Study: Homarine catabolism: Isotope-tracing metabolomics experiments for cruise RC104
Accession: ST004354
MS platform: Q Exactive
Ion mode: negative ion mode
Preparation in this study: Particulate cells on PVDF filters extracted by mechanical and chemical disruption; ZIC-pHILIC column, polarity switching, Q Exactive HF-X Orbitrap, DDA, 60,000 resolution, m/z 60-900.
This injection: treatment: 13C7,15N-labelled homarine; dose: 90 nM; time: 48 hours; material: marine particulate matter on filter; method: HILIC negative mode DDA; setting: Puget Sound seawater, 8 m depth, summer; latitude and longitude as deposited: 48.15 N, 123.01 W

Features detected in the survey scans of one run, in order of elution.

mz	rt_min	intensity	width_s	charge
136.9389	7.65	1.6e4	32	-
116.8986	7.67	1.9e4	50	-
119.0337	7.67	1.7e4	22	-
246.9293	7.69	3.9e4	50	-
222.9141	7.69	2.0e4	64	-
312.9012	7.69	1.5e4	35	-
210.0588	7.71	1.0e5	142	-
121.0281	7.71	2.5e4	5	-
157.0108	7.71	1.6e4	11	-
184.0066	7.71	1.5e4	14	-
206.9365	7.74	1.7e4	23	-
325.1841	7.74	1.4e4	13	-
212.0545	7.75	9.7e4	27	-
61.1150	7.77	9.0e4	9	-
133.0508	7.77	8.0e4	7	-
131.0350	7.77	6.8e4	5	-
97.0394	7.77	5.5e4	5	-
159.0666	7.77	4.6e4	8	-
211.2788	7.77	4.6e4	10	-
162.0662	7.77	4.2e4	8	-
149.0458	7.77	3.7e4	14	-
103.9189	7.77	2.6e4	12	-
127.0500	7.77	2.2e4	9	-
166.0612	7.77	2.2e4	58	-
140.0454	7.77	1.9e4	16	-
123.0188	7.77	1.4e4	13	-
96.9761	7.80	7.1e4	31	-
136.8619	7.80	2.6e4	26	-
146.0348	7.80	1.8e4	12	-
222.9106	7.80	1.4e4	43	-
160.0604	7.82	3.3e4	35	-
159.8858	7.82	2.6e4	45	-
211.9116	7.82	1.5e4	15	-
160.9484	7.85	1.5e4	41	-
132.8666	7.87	9.1e4	108	-
107.9328	7.87	1.9e4	42	-
122.9745	7.87	1.4e4	30	-
172.9569	7.89	4.9e4	126	-
212.0173	7.89	3.8e4	58	-
161.0446	7.89	1.9e4	18	-
258.0442	7.89	1.3e4	9	-
211.0664	7.89	1.3e4	9	-
96.9104	7.91	1.5e4	63	-
212.1242	7.91	1.3e4	22	-
116.0704	7.93	9.7e4	16	-
178.0711	7.93	8.1e4	14	-
61.0168	7.93	3.9e4	12	-
111.0551	7.95	5.4e4	17	-
146.9722	7.95	2.5e4	20	-
117.0908	7.95	1.4e4	42	-
131.0351	7.97	1.2e5	5	-
92.0241	7.97	1.1e5	18	-
123.0551	7.97	1.1e5	44	-
148.0505	7.97	1.0e5	15	-
134.0348	7.97	9.4e4	12	-
133.0508	7.97	9.3e4	7	-
136.0505	7.97	9.3e4	17	-
122.0348	7.97	8.7e4	5	-
121.0507	7.97	8.5e4	7	-
118.0398	7.97	8.0e4	7	-
157.0509	7.97	7.7e4	7	-
171.0667	7.97	7.3e4	12	-
150.0662	7.97	7.3e4	24	-
110.0347	7.97	7.0e4	10	-
159.0666	7.97	6.2e4	5	-
68.0128	7.97	5.9e4	24	-
147.0665	7.97	5.7e4	17	-
146.0712	7.97	5.3e4	5	-
186.0776	7.97	5.3e4	20	-
95.0237	7.97	4.9e4	10	-
144.0555	7.97	4.8e4	12	-
138.0661	7.97	4.6e4	34	-
96.0554	7.97	4.6e4	12	-
108.0554	7.97	4.3e4	5	-
114.0184	7.97	4.0e4	18	-
108.0190	7.97	3.9e4	5	-
175.0616	7.97	3.8e4	17	-
121.0395	7.97	3.6e4	7	-
65.9972	7.97	3.6e4	20	-
66.0084	7.97	3.6e4	14	-
146.0349	7.97	2.8e4	13	-
116.0241	7.97	2.6e4	7	-
160.0506	7.97	2.5e4	9	-
161.0459	7.97	2.5e4	15	-
135.0300	7.97	2.4e4	26	-
133.0395	7.97	2.3e4	39	-
147.0295	7.97	2.2e4	16	-
173.0460	7.97	2.2e4	20	-
161.0822	7.97	2.1e4	18	-
98.0346	7.97	2.1e4	24	-
184.0620	7.97	2.0e4	4	-
120.0191	7.97	1.9e4	12	-
76.9867	7.97	1.8e4	26	-
140.0453	7.97	1.8e4	14	-
139.0502	7.97	1.8e4	21	-
104.0241	7.97	1.7e4	12	-
94.0285	7.97	1.6e4	13	-
152.0455	7.97	1.6e4	14	-
69.0081	7.97	1.5e4	8	-
61.0203	7.97	1.4e4	14	-
